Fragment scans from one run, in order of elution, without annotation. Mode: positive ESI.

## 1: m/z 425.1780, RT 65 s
<peakList>
<peak mz="50.953" abundance="4"/>
<peak mz="52.992" abundance="3"/>
<peak mz="54.916" abundance="3"/>
<peak mz="59.909" abundance="3"/>
<peak mz="64.952" abundance="3"/>
<peak mz="70.066" abundance="5"/>
<peak mz="77.930" abundance="3"/>
<peak mz="84.045" abundance="4"/>
<peak mz="91.891" abundance="4"/>
<peak mz="97.109" abundance="3"/>
<peak mz="102.055" abundance="4"/>
<peak mz="111.889" abundance="4"/>
<peak mz="120.081" abundance="10"/>
<peak mz="130.050" abundance="4"/>
<peak mz="148.061" abundance="10"/>
<peak mz="159.979" abundance="4"/>
<peak mz="187.181" abundance="6"/>
<peak mz="191.931" abundance="4"/>
<peak mz="221.963" abundance="4"/>
<peak mz="258.282" abundance="4"/>
<peak mz="263.031" abundance="4"/>
<peak mz="413.674" abundance="5"/>
<peak mz="425.178" abundance="100"/>
</peakList>

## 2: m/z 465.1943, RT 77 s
<peakList>
<peak mz="84.081" abundance="9"/>
<peak mz="86.097" abundance="6"/>
<peak mz="119.012" abundance="8"/>
<peak mz="367.087" abundance="7"/>
<peak mz="375.440" abundance="7"/>
<peak mz="391.159" abundance="14"/>
<peak mz="392.161" abundance="8"/>
<peak mz="465.194" abundance="100"/>
</peakList>

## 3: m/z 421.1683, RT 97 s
<peakList>
<peak mz="78.008" abundance="5"/>
<peak mz="92.925" abundance="6"/>
<peak mz="118.087" abundance="7"/>
<peak mz="129.103" abundance="6"/>
<peak mz="134.933" abundance="6"/>
<peak mz="217.236" abundance="8"/>
<peak mz="293.833" abundance="6"/>
<peak mz="307.962" abundance="6"/>
<peak mz="347.132" abundance="20"/>
<peak mz="406.136" abundance="6"/>
<peak mz="421.168" abundance="100"/>
</peakList>

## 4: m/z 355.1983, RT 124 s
<peakList>
<peak mz="57.076" abundance="2"/>
<peak mz="70.066" abundance="2"/>
<peak mz="81.933" abundance="2"/>
<peak mz="84.081" abundance="4"/>
<peak mz="84.992" abundance="2"/>
<peak mz="86.097" abundance="2"/>
<peak mz="90.042" abundance="2"/>
<peak mz="90.977" abundance="3"/>
<peak mz="91.892" abundance="2"/>
<peak mz="95.980" abundance="2"/>
<peak mz="101.060" abundance="4"/>
<peak mz="112.076" abundance="2"/>
<peak mz="123.045" abundance="2"/>
<peak mz="137.072" abundance="3"/>
<peak mz="140.079" abundance="2"/>
<peak mz="145.017" abundance="2"/>
<peak mz="148.060" abundance="2"/>
<peak mz="163.134" abundance="2"/>
<peak mz="182.082" abundance="2"/>
<peak mz="196.098" abundance="2"/>
<peak mz="237.123" abundance="4"/>
<peak mz="260.833" abundance="2"/>
<peak mz="355.198" abundance="100"/>
</peakList>

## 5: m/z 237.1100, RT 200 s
<peakList>
<peak mz="81.070" abundance="6"/>
<peak mz="86.097" abundance="6"/>
<peak mz="89.060" abundance="4"/>
<peak mz="93.070" abundance="6"/>
<peak mz="95.086" abundance="6"/>
<peak mz="97.065" abundance="5"/>
<peak mz="99.044" abundance="6"/>
<peak mz="105.034" abundance="4"/>
<peak mz="107.086" abundance="5"/>
<peak mz="109.065" abundance="10"/>
<peak mz="111.081" abundance="6"/>
<peak mz="119.086" abundance="6"/>
<peak mz="120.081" abundance="8"/>
<peak mz="121.065" abundance="5"/>
<peak mz="121.102" abundance="7"/>
<peak mz="123.081" abundance="13"/>
<peak mz="126.128" abundance="6"/>
<peak mz="131.086" abundance="5"/>
<peak mz="133.101" abundance="7"/>
<peak mz="135.081" abundance="8"/>
<peak mz="135.117" abundance="4"/>
<peak mz="137.096" abundance="5"/>
<peak mz="141.055" abundance="5"/>
<peak mz="145.101" abundance="4"/>
<peak mz="147.068" abundance="6"/>
<peak mz="148.076" abundance="10"/>
<peak mz="151.112" abundance="6"/>
<peak mz="159.117" abundance="7"/>
<peak mz="161.096" abundance="5"/>
<peak mz="163.075" abundance="5"/>
<peak mz="173.133" abundance="7"/>
<peak mz="179.107" abundance="10"/>
<peak mz="192.139" abundance="4"/>
<peak mz="219.138" abundance="9"/>
<peak mz="221.118" abundance="5"/>
<peak mz="237.110" abundance="100"/>
</peakList>

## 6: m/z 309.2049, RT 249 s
<peakList>
<peak mz="57.070" abundance="4"/>
<peak mz="71.050" abundance="5"/>
<peak mz="71.086" abundance="6"/>
<peak mz="81.070" abundance="5"/>
<peak mz="83.086" abundance="4"/>
<peak mz="85.065" abundance="7"/>
<peak mz="93.070" abundance="10"/>
<peak mz="95.086" abundance="9"/>
<peak mz="97.101" abundance="4"/>
<peak mz="99.044" abundance="8"/>
<peak mz="99.081" abundance="8"/>
<peak mz="105.070" abundance="6"/>
<peak mz="107.086" abundance="7"/>
<peak mz="109.065" abundance="4"/>
<peak mz="109.101" abundance="8"/>
<peak mz="119.086" abundance="6"/>
<peak mz="121.065" abundance="4"/>
<peak mz="121.101" abundance="6"/>
<peak mz="123.081" abundance="6"/>
<peak mz="125.096" abundance="7"/>
<peak mz="127.112" abundance="5"/>
<peak mz="133.102" abundance="7"/>
<peak mz="135.117" abundance="4"/>
<peak mz="137.096" abundance="6"/>
<peak mz="139.112" abundance="4"/>
<peak mz="145.102" abundance="4"/>
<peak mz="149.096" abundance="5"/>
<peak mz="151.112" abundance="7"/>
<peak mz="155.107" abundance="6"/>
<peak mz="163.112" abundance="4"/>
<peak mz="193.123" abundance="4"/>
<peak mz="193.159" abundance="5"/>
<peak mz="275.201" abundance="9"/>
<peak mz="291.196" abundance="5"/>
<peak mz="293.211" abundance="8"/>
<peak mz="309.204" abundance="100"/>
</peakList>

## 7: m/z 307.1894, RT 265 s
<peakList>
<peak mz="55.055" abundance="10"/>
<peak mz="57.034" abundance="10"/>
<peak mz="69.070" abundance="9"/>
<peak mz="79.055" abundance="16"/>
<peak mz="81.070" abundance="22"/>
<peak mz="83.086" abundance="10"/>
<peak mz="90.977" abundance="18"/>
<peak mz="91.891" abundance="11"/>
<peak mz="93.070" abundance="13"/>
<peak mz="95.086" abundance="22"/>
<peak mz="97.065" abundance="9"/>
<peak mz="101.060" abundance="10"/>
<peak mz="107.086" abundance="22"/>
<peak mz="109.065" abundance="11"/>
<peak mz="109.101" abundance="19"/>
<peak mz="111.081" abundance="10"/>
<peak mz="121.102" abundance="12"/>
<peak mz="123.081" abundance="13"/>
<peak mz="125.096" abundance="13"/>
<peak mz="135.081" abundance="11"/>
<peak mz="137.097" abundance="10"/>
<peak mz="143.107" abundance="7"/>
<peak mz="153.091" abundance="7"/>
<peak mz="163.076" abundance="25"/>
<peak mz="171.102" abundance="10"/>
<peak mz="180.102" abundance="17"/>
<peak mz="181.106" abundance="16"/>
<peak mz="182.118" abundance="19"/>
<peak mz="205.123" abundance="21"/>
<peak mz="219.175" abundance="8"/>
<peak mz="221.117" abundance="8"/>
<peak mz="246.222" abundance="13"/>
<peak mz="289.180" abundance="22"/>
<peak mz="290.176" abundance="9"/>
<peak mz="291.195" abundance="13"/>
<peak mz="307.188" abundance="100"/>
</peakList>

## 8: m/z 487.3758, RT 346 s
<peakList>
<peak mz="57.070" abundance="5"/>
<peak mz="62.914" abundance="5"/>
<peak mz="81.070" abundance="8"/>
<peak mz="87.044" abundance="6"/>
<peak mz="90.977" abundance="6"/>
<peak mz="95.086" abundance="9"/>
<peak mz="121.102" abundance="7"/>
<peak mz="137.133" abundance="6"/>
<peak mz="147.081" abundance="5"/>
<peak mz="149.060" abundance="6"/>
<peak mz="163.076" abundance="9"/>
<peak mz="271.228" abundance="7"/>
<peak mz="347.361" abundance="5"/>
<peak mz="404.168" abundance="6"/>
<peak mz="421.268" abundance="16"/>
<peak mz="438.780" abundance="6"/>
<peak mz="443.478" abundance="6"/>
<peak mz="480.986" abundance="6"/>
<peak mz="487.376" abundance="100"/>
</peakList>

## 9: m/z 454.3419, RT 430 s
<peakList>
<peak mz="60.063" abundance="4"/>
<peak mz="82.094" abundance="5"/>
<peak mz="91.892" abundance="11"/>
<peak mz="95.086" abundance="5"/>
<peak mz="97.065" abundance="4"/>
<peak mz="109.101" abundance="5"/>
<peak mz="133.893" abundance="5"/>
<peak mz="172.050" abundance="10"/>
<peak mz="345.188" abundance="6"/>
<peak mz="404.688" abundance="7"/>
<peak mz="454.342" abundance="100"/>
</peakList>

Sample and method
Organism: Homo sapiens
Instrument: Q Exactive
Study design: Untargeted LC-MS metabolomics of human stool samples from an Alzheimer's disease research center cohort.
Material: stool
Title: U19 Stanford ADRC Samples
